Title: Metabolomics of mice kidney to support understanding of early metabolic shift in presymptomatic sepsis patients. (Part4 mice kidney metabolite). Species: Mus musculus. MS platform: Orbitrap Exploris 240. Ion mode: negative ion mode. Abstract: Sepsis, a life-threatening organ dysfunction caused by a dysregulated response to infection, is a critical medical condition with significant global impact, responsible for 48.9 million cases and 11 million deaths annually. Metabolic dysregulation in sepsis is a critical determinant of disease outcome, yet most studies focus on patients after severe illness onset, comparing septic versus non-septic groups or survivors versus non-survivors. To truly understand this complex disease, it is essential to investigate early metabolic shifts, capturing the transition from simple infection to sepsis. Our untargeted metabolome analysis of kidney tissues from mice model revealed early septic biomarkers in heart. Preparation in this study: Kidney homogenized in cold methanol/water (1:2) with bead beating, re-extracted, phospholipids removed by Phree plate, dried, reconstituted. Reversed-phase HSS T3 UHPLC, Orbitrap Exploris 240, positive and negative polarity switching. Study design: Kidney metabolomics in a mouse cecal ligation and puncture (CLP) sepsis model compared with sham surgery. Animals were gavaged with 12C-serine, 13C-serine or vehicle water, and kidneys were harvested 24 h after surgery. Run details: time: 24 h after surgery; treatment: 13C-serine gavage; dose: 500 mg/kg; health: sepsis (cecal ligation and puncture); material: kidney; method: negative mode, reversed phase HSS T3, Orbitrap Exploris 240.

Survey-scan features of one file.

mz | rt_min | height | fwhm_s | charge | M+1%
377.897 | 2.10 | 9.2e4 | 6 | - | -
375.918 | 2.10 | 9.2e4 | 4 | - | -
376.926 | 2.10 | 9.0e4 | 4 | - | -
241.974 | 2.11 | 4.2e5 | 4 | 1 | 27
225.957 | 2.11 | 4.1e5 | 4 | - | -
199.978 | 2.11 | 4.0e5 | 4 | - | -
202.079 | 2.11 | 4.0e5 | 4 | 1 | 14
183.947 | 2.11 | 3.4e5 | 4 | - | -
116.929 | 2.11 | 2.8e5 | 9 | - | -
227.973 | 2.11 | 2.4e5 | 4 | - | -
99.926 | 2.11 | 2.3e5 | 4 | - | -
174.962 | 2.11 | 1.3e5 | 4 | - | -
233.947 | 2.11 | 1.2e5 | 10 | - | -
420.916 | 2.11 | 1.2e5 | 6 | 1 | 38
234.976 | 2.11 | 1.2e5 | 4 | - | -
332.900 | 2.11 | 1.1e5 | 5 | - | -
171.947 | 2.12 | 5.1e5 | 8 | - | -
201.958 | 2.12 | 1.1e5 | 7 | - | -
346.880 | 2.14 | 2.0e5 | 7 | 1 | 19
178.920 | 2.15 | 2.1e5 | 8 | - | -
213.889 | 2.16 | 3.0e5 | 12 | - | -
132.868 | 2.17 | 3.3e5 | 8 | - | -
244.130 | 2.17 | 3.2e5 | 3 | 1 | 12
134.865 | 2.17 | 2.6e5 | 7 | - | -
215.886 | 2.17 | 2.0e5 | 12 | - | -
223.918 | 2.17 | 1.7e5 | 8 | - | -
136.863 | 2.17 | 1.1e5 | 8 | - | -
157.872 | 2.17 | 9.2e4 | 8 | - | -
341.984 | 2.22 | 2.9e5 | 4 | 1 | 9
352.013 | 2.22 | 1.2e5 | 4 | 1 | 12
173.093 | 2.22 | 1.0e5 | 4 | - | -
362.042 | 2.22 | 1.0e5 | 4 | - | -
257.819 | 2.23 | 9.3e4 | 10 | - | -
116.929 | 2.24 | 2.9e5 | 4 | - | -
219.845 | 2.24 | 1.8e5 | 10 | - | -
255.822 | 2.24 | 1.1e5 | 10 | - | -
243.968 | 2.26 | 5.1e5 | 3 | 1 | 10
201.958 | 2.26 | 3.5e5 | 3 | - | -
157.968 | 2.26 | 2.3e5 | 3 | - | -
173.963 | 2.26 | 2.2e5 | 3 | - | -
99.926 | 2.26 | 1.1e5 | 3 | - | -
238.875 | 2.28 | 9.6e4 | 7 | - | -
207.837 | 2.29 | 4.3e5 | 7 | - | -
205.840 | 2.29 | 4.0e5 | 7 | - | -
116.929 | 2.29 | 2.4e5 | 4 | - | -
163.847 | 2.29 | 1.7e5 | 7 | - | -
161.850 | 2.29 | 1.6e5 | 7 | - | -
187.874 | 2.29 | 1.5e5 | 6 | - | -
219.863 | 2.29 | 1.4e5 | 7 | - | -
209.834 | 2.29 | 1.3e5 | 6 | - | -
237.055 | 2.33 | 1.8e5 | 4 | - | -
209.012 | 2.33 | 1.1e5 | 4 | - | -
148.044 | 2.34 | 7.0e5 | 3 | 1 | 6
442.017 | 2.34 | 6.1e5 | 3 | 1 | 18
451.905 | 2.34 | 4.3e5 | 3 | 1 | 23
272.909 | 2.34 | 3.3e5 | 4 | - | -
385.983 | 2.34 | 3.3e5 | 3 | 1 | 23
293.975 | 2.34 | 3.1e5 | 4 | 1 | 5
510.005 | 2.34 | 2.8e5 | 3 | - | -
352.022 | 2.34 | 2.4e5 | 3 | - | -
248.976 | 2.34 | 2.4e5 | 3 | - | -
336.992 | 2.34 | 2.4e5 | 3 | - | -
545.063 | 2.34 | 2.3e5 | 2 | - | -
274.906 | 2.34 | 2.2e5 | 5 | - | -
273.917 | 2.34 | 2.2e5 | 3 | - | -
326.964 | 2.34 | 2.1e5 | 3 | 1 | 13
233.953 | 2.34 | 2.1e5 | 3 | - | -
283.946 | 2.34 | 2.1e5 | 3 | - | -
463.999 | 2.34 | 2.0e5 | 3 | - | -
301.982 | 2.34 | 1.9e5 | 3 | 1 | 27
290.987 | 2.34 | 1.8e5 | 3 | - | -
310.882 | 2.34 | 1.7e5 | 4 | 1 | 9
223.924 | 2.34 | 1.5e5 | 3 | - | -
238.948 | 2.34 | 1.2e5 | 3 | - | -
440.038 | 2.34 | 1.1e5 | 3 | - | -
188.941 | 2.34 | 1.1e5 | 6 | 1 | 14
405.899 | 2.34 | 9.9e4 | 3 | - | -
338.972 | 2.34 | 9.9e4 | 3 | - | -
394.016 | 2.34 | 9.1e4 | 3 | - | -
282.937 | 2.35 | 3.0e5 | 4 | - | -
162.839 | 2.35 | 2.6e5 | 6 | - | -
160.842 | 2.35 | 2.5e5 | 5 | - | -
360.953 | 2.35 | 1.9e5 | 5 | 1 | 16
155.874 | 2.35 | 1.8e5 | 6 | - | -
308.885 | 2.35 | 1.4e5 | 5 | - | -
232.931 | 2.35 | 1.4e5 | 6 | - | -
614.838 | 2.35 | 1.1e5 | 4 | 1 | 30
284.934 | 2.35 | 1.1e5 | 4 | - | -
157.872 | 2.36 | 1.1e5 | 5 | - | -
115.004 | 2.40 | 1.0e5 | 5 | - | -
175.072 | 2.41 | 1.5e5 | 4 | - | -
285.874 | 2.41 | 1.2e5 | 5 | - | -
295.903 | 2.41 | 1.0e5 | 5 | - | -
305.932 | 2.41 | 9.0e4 | 5 | 1 | 13
116.929 | 2.43 | 2.5e5 | 9 | - | -
132.067 | 2.43 | 1.2e5 | 4 | - | -
258.182 | 2.50 | 2.4e5 | 4 | 1 | 13
247.003 | 2.50 | 1.8e5 | 5 | - | -
229.874 | 2.50 | 1.7e5 | 26 | - | -
180.900 | 2.50 | 1.0e5 | 26 | - | -
